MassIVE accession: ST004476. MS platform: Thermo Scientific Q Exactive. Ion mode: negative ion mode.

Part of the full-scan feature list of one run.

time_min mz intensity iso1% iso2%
2.69 374.300 1.9e5 - -
2.69 120.017 1.8e5 - -
2.69 107.050 1.8e5 - -
2.69 188.035 1.5e5 - -
2.69 127.040 1.5e5 - -
2.69 431.009 1.2e5 - -
2.69 191.108 1.2e5 - -
2.69 309.134 1.2e5 - -
2.69 127.076 2.0e5 - -
2.69 156.998 2.0e5 - -
2.69 202.051 1.9e5 - -
2.69 285.207 1.8e5 - -
2.69 97.029 1.8e5 - -
2.69 180.038 1.6e5 - -
2.69 160.083 1.5e5 - -
2.69 460.206 1.3e5 - -
2.70 423.688 4.6e5 56 -
2.70 429.012 1.7e5 - -
2.70 239.129 1.5e5 - -
2.70 126.936 1.5e5 - -
2.70 325.184 1.4e5 - -
2.70 122.024 1.3e5 - -
2.70 412.081 1.2e5 - -
2.70 445.200 9.0e5 25 -
2.70 151.040 3.7e5 - -
2.70 150.002 2.4e5 - -
2.70 305.119 1.9e5 - -
2.70 288.619 1.6e5 - -
2.70 444.161 1.3e5 - -
2.70 229.181 1.2e5 - -
2.71 373.296 7.0e5 - -
2.71 100.004 4.1e5 - -
2.71 217.042 3.4e5 - -
2.71 336.160 2.8e5 - -
2.71 155.071 1.8e5 - -
2.71 467.103 1.5e5 - -
2.71 435.323 1.3e5 - -
2.71 409.272 1.3e5 - -
2.71 263.122 1.3e5 - -
2.71 432.278 1.2e5 - -
2.72 135.045 7.0e5 - -
2.72 445.186 3.9e5 - -
2.72 264.008 3.8e5 - -
2.72 95.980 3.8e5 - -
2.72 162.056 2.4e5 - -
2.72 188.075 2.4e5 - -
2.72 389.547 2.3e5 - -
2.72 594.240 2.1e5 - -
2.72 448.174 1.6e5 - -
2.72 124.007 1.5e5 - -
2.72 331.264 1.3e5 - -
2.72 309.101 1.2e5 - -
2.72 299.259 1.2e5 - -
2.72 121.014 1.2e5 - -
2.72 268.080 1.1e5 - -
2.72 667.190 3.6e5 - -
2.72 329.097 3.3e5 45 -
2.72 385.178 2.3e5 - -
2.72 175.124 1.6e5 - -
2.72 848.382 1.6e5 - -
2.72 299.119 1.6e5 - -
2.72 254.058 1.2e5 - -
2.73 118.030 2.6e5 - -
2.73 297.614 2.0e5 - -
2.73 355.167 1.4e5 - -
2.73 265.148 1.3e5 - -
2.73 76.970 4.7e5 - -
2.73 465.104 1.5e5 - -
2.73 195.139 1.3e5 - -
2.73 111.009 1.2e5 - -
2.74 573.364 4.4e5 32 -
2.74 509.123 3.4e5 32 -
2.74 159.102 2.9e5 - -
2.74 136.040 2.7e5 - -
2.74 201.113 2.3e5 - -
2.74 131.071 1.8e5 - -
2.74 102.028 1.6e5 - -
2.74 113.024 1.5e5 - -
2.74 472.893 1.4e5 - -
2.74 271.228 1.4e5 - -
2.74 530.279 7.6e5 25 -
2.74 265.633 1.6e5 - -
2.74 128.035 1.1e5 - -
2.75 329.190 5.4e5 17 -
2.75 218.977 1.4e5 - -
2.75 198.113 1.3e5 - -
2.75 492.362 3.3e5 19 -
2.75 170.028 2.3e5 - -
2.75 165.894 1.7e5 - -
2.75 326.110 1.6e5 - -
2.75 226.061 1.4e5 - -
2.75 363.146 1.4e5 - -
2.75 359.207 1.3e5 - -
2.75 192.043 1.2e5 - -
2.76 93.034 3.3e5 - -
2.76 146.966 2.5e5 - -
2.76 231.992 2.1e5 - -
2.76 431.337 4.6e5 - -
2.76 137.024 2.4e5 - -
2.76 166.040 2.2e5 - -
2.76 163.896 1.4e5 - -
2.77 168.103 8.4e5 8 -
2.77 405.286 3.3e5 - -
2.77 149.009 1.9e5 - -
2.77 254.882 1.5e5 - -
2.77 237.077 5.2e5 15 -
2.77 172.958 3.2e5 - -
2.78 466.302 2.2e5 36 -
2.78 141.021 1.7e5 - -
2.78 385.093 1.3e5 - -
2.78 617.390 4.3e5 36 -
2.78 96.977 2.4e5 - -
2.78 175.025 2.2e5 - -
2.78 483.232 2.1e5 - -
2.78 461.312 2.0e5 - -
2.78 308.162 1.9e5 - -
2.78 215.165 1.9e5 - -
2.78 188.905 1.8e5 - -
2.78 479.374 1.4e5 - -
2.79 485.230 2.1e5 42 -
2.79 154.014 1.8e5 - -
2.79 122.033 5.6e5 - -
2.79 313.238 3.2e5 23 -
2.79 488.248 2.2e5 35 -
2.79 160.077 2.2e5 - -
2.79 265.127 2.0e5 - -
2.80 478.226 1.8e5 - -
2.80 108.022 1.3e5 - -
2.80 421.259 4.5e5 23 -
2.80 354.228 3.9e5 21 -
2.80 132.057 2.5e5 - -
2.80 107.036 2.5e5 - -
2.80 389.039 1.6e5 - -
2.80 123.056 1.5e5 - -
2.80 153.076 1.4e5 - -
2.80 156.005 1.3e5 - -
2.81 461.751 8.7e5 43 -
2.81 661.416 4.1e5 44 -
2.81 81.046 3.8e5 - -
2.81 340.185 1.5e5 - -
2.81 924.508 1.3e5 50 -
2.81 448.216 1.3e5 - -
2.81 94.030 1.3e5 - -
2.81 474.256 1.2e5 - -
2.81 162.112 1.2e5 - -
2.81 170.082 1.2e5 - -
2.81 120.067 1.7e5 - -
2.81 536.265 1.5e5 - -
2.81 264.073 1.5e5 - -
2.82 146.025 4.6e5 - -
2.82 389.533 1.9e5 - -
2.82 277.155 1.2e5 - -
2.83 264.625 5.0e5 - -
2.83 490.263 1.3e5 - -
2.83 574.269 9.1e5 34 -
2.83 923.504 2.4e5 - -
2.83 158.127 1.4e5 - -
2.83 577.374 1.4e5 - -
2.83 173.118 1.2e5 - -
2.83 448.241 1.2e5 - -
2.83 580.256 1.1e5 - -
2.84 187.134 5.2e5 13 -
2.84 513.915 2.7e5 - -
2.84 185.118 2.0e5 - -
2.84 145.077 1.8e5 - -
2.84 299.026 1.5e5 - -
2.84 172.106 1.2e5 - -
2.84 514.662 2.5e5 27 -
2.84 157.087 2.2e5 - -
2.85 264.631 3.6e5 - -
2.85 513.903 2.5e5 31 -
2.85 514.654 2.4e5 29 -
2.85 134.036 1.6e5 - -
2.85 184.025 1.3e5 - -
2.85 170.997 2.7e5 - -
2.85 199.134 2.3e5 - -
2.85 96.009 1.8e5 - -
2.85 361.223 1.8e5 - -
2.85 297.170 1.2e5 - -
2.85 185.082 1.2e5 - -
2.86 705.443 3.2e5 45 -
2.86 260.104 2.7e5 - -
2.86 150.056 2.1e5 - -
2.86 327.218 1.9e5 - -
2.86 113.061 1.3e5 - -
2.86 183.102 1.1e5 - -
2.86 293.143 3.5e5 - -
2.86 82.030 2.4e5 - -
2.86 82.041 2.3e5 - -
2.86 92.025 2.3e5 - -
2.86 749.469 1.8e5 52 -
2.86 111.020 1.5e5 - -
2.86 97.041 1.4e5 - -
2.86 138.067 1.2e5 - -
2.86 287.223 1.2e5 - -
2.86 79.957 1.1e5 - -
2.87 209.045 4.8e5 - -
2.87 450.176 4.5e5 24 21
2.87 130.066 2.3e5 - -
2.87 154.087 1.3e5 - -
2.87 124.052 1.2e5 - -
2.87 140.035 1.3e5 - -
2.88 206.082 2.6e5 - -
2.88 271.625 2.2e5 - -
2.88 357.061 1.9e5 - -
2.88 391.192 5.6e5 26 -
2.88 471.118 4.6e5 22 101
2.88 333.192 2.8e5 - -
2.88 347.207 1.7e5 - -
2.88 591.354 1.6e5 40 -
2.88 99.045 1.6e5 - -
2.88 359.166 1.5e5 - -
2.88 503.175 1.2e5 - -
2.89 449.198 2.5e5 31 -
2.89 186.103 1.2e5 - -
2.89 147.066 3.0e5 - -
2.89 178.027 1.7e5 - -
2.89 572.243 1.1e5 - -
2.89 218.082 1.1e5 - -
2.90 526.165 8.2e5 33 -
2.90 412.217 2.0e5 - -
2.90 425.154 1.7e5 - -
2.90 339.652 1.7e5 - -
2.90 384.185 1.2e5 - -
2.90 101.061 9.2e5 - -
2.90 174.056 2.5e5 - -
2.90 408.185 2.1e5 - -
2.90 338.121 1.6e5 - -
2.91 199.805 7.8e5 - -
2.91 510.696 1.9e5 - -
2.91 340.660 1.8e5 - -
2.91 375.122 1.6e5 - -
2.92 393.278 2.8e5 28 37
2.92 449.174 2.7e5 - -
2.92 451.307 1.2e5 - -
2.92 511.704 7.9e5 56 -
2.92 331.644 1.8e5 - -
2.92 440.163 1.3e5 - -
2.93 319.176 3.5e5 - -
2.93 317.161 3.5e5 19 -
2.93 365.210 2.9e5 - -
2.93 167.061 2.6e5 - -
2.93 439.247 1.6e5 - -
2.93 864.576 1.4e5 63 -
2.93 172.040 6.9e5 12 -
2.93 391.285 3.5e5 30 -
2.93 643.289 3.1e5 - -
2.93 463.291 2.3e5 - -
2.93 663.291 2.0e5 40 -
2.93 342.097 1.9e5 - -
2.93 840.576 1.8e5 58 -
2.93 172.098 1.7e5 - -
2.93 354.134 1.6e5 - -
2.93 462.989 1.6e5 - -
2.93 467.208 1.5e5 - -
2.93 597.305 1.4e5 - -
2.93 342.134 1.2e5 - -
2.93 122.025 1.2e5 - -
2.93 317.126 1.2e5 - -
2.94 661.276 7.8e5 30 -
2.94 331.143 4.9e5 - -
2.94 604.324 3.6e5 - -
2.94 528.309 2.6e5 25 -
2.94 197.973 2.6e5 - -
2.94 135.056 2.5e5 - -
2.94 301.983 1.8e5 - -
2.94 544.269 1.7e5 - -
2.94 645.305 1.7e5 - -
2.94 303.980 1.7e5 - -
2.94 158.082 1.7e5 - -
2.94 628.362 1.7e5 - -
2.94 557.302 1.6e5 - -
2.94 552.330 1.2e5 - -
2.94 460.270 1.2e5 - -
2.94 279.127 1.2e5 - -
2.94 602.304 8.6e5 32 30
2.94 159.056 5.3e5 - -
2.94 524.299 5.1e5 30 38
2.94 140.976 5.0e5 - -
2.94 305.161 4.1e5 - -
2.94 478.294 3.5e5 - -
2.94 443.164 3.2e5 - -
2.94 351.102 3.1e5 - -
2.94 476.278 3.0e5 25 -
2.94 87.973 3.0e5 - -
2.94 568.268 2.4e5 - -
2.94 123.902 2.3e5 - -
2.94 568.362 2.2e5 30 -
2.94 360.239 2.1e5 - -
2.94 99.009 1.8e5 - -
2.94 144.970 1.7e5 - -
2.94 504.310 1.6e5 - -
2.94 231.077 1.4e5 - -
2.94 332.151 1.3e5 - -
2.94 146.908 1.3e5 - -
2.94 427.262 1.2e5 - -
2.95 70.946 6.4e5 - -
2.95 72.943 6.4e5 - -
2.95 142.973 4.5e5 - -
2.95 462.286 4.3e5 - -
2.95 508.341 3.4e5 34 -
2.95 840.531 1.5e5 51 -
2.95 125.946 1.2e5 - -
2.95 356.983 1.2e5 - -
2.95 377.218 1.1e5 - -
2.95 162.839 9.4e5 - -
2.95 195.976 5.0e5 - -
2.95 685.201 4.1e5 36 -
2.95 193.979 4.0e5 - -
2.95 556.352 4.0e5 - -
2.95 164.836 3.7e5 - -
2.95 584.383 3.4e5 - -
2.95 595.289 3.0e5 47 -
2.95 201.802 2.5e5 - -
2.95 204.066 2.4e5 - -
2.95 89.970 2.1e5 - -
2.95 632.301 2.1e5 43 -
2.95 816.531 1.9e5 42 -
2.95 544.317 1.8e5 - -
2.95 435.202 1.5e5 - -
2.95 506.325 1.2e5 - -
2.95 246.982 1.2e5 - -
2.95 335.171 1.2e5 - -
2.96 584.357 5.7e5 29 -
2.96 556.299 5.2e5 - -
2.96 557.323 3.8e5 - -
2.96 387.079 1.7e5 - -
2.96 241.073 1.5e5 - -
2.96 229.134 1.5e5 - -
2.96 571.287 1.5e5 - -
2.96 605.328 1.3e5 - -
2.96 540.331 1.2e5 - -
2.96 248.979 1.9e5 - -
2.96 580.322 1.8e5 44 -
2.96 460.992 1.2e5 - -
2.97 498.264 1.6e5 - -
2.97 149.001 1.1e5 - -
3.02 166.018 1.3e5 - -
3.03 303.146 1.1e5 - -
3.05 156.043 1.8e5 - -
3.05 178.051 1.6e5 - -
3.05 261.134 1.2e5 - -
3.06 133.992 3.0e5 - -
3.06 169.834 1.3e5 - -
3.06 129.032 1.3e5 - -
3.06 113.024 1.2e5 - -
3.06 303.013 1.9e5 - -
3.06 220.971 1.7e5 - -
3.06 122.025 1.3e5 - -
3.08 132.868 1.2e5 - -
3.09 108.996 3.1e5 - -
3.09 103.040 1.7e5 - -
3.10 119.947 2.5e5 - -
3.11 132.900 2.7e5 - -
3.11 137.892 2.1e5 - -
3.11 153.869 2.0e5 - -
3.11 146.966 1.6e5 - -
3.11 155.866 1.2e5 - -
3.11 135.895 6.0e5 - -
3.11 201.025 4.3e5 - -
3.11 116.973 2.8e5 - -
3.11 164.839 2.5e5 - -
3.11 92.975 2.0e5 - -
3.12 252.978 1.3e5 - -
3.12 99.006 3.2e5 - -
3.13 122.025 1.1e5 - -
3.14 162.842 2.9e5 - -
3.14 132.057 1.5e5 - -
3.14 135.051 1.5e5 - -
3.14 210.931 5.7e5 - -
3.14 250.981 3.3e5 - -
3.14 175.001 2.5e5 - -
3.14 194.906 1.5e5 - -
3.14 268.801 1.4e5 - -
3.15 173.004 6.4e5 - -
3.15 132.886 1.2e5 - -
3.16 209.934 1.3e5 - -
3.16 128.892 2.8e5 - -
3.16 211.946 1.2e5 - -
3.17 159.905 2.3e5 - -
3.18 132.954 2.5e5 - -
3.18 276.978 2.4e5 - -
3.18 130.957 6.4e5 - -
3.18 330.919 4.0e5 23 40
3.18 128.999 1.3e5 - -
3.18 329.922 1.3e5 - -
3.19 157.908 8.5e5 - -
3.19 130.889 3.4e5 - -
3.19 209.949 8.6e5 13 -
3.23 150.887 2.0e5 - -
3.25 152.884 2.0e5 - -
3.29 95.025 5.6e5 - -
3.30 201.802 5.1e5 - -
3.30 193.815 2.3e5 - -
3.31 169.017 1.6e5 - -
3.32 312.908 2.3e5 - -
3.32 254.882 1.4e5 - -
3.32 96.922 3.0e5 - -
3.35 119.013 1.7e5 - -
3.36 252.884 1.4e5 - -
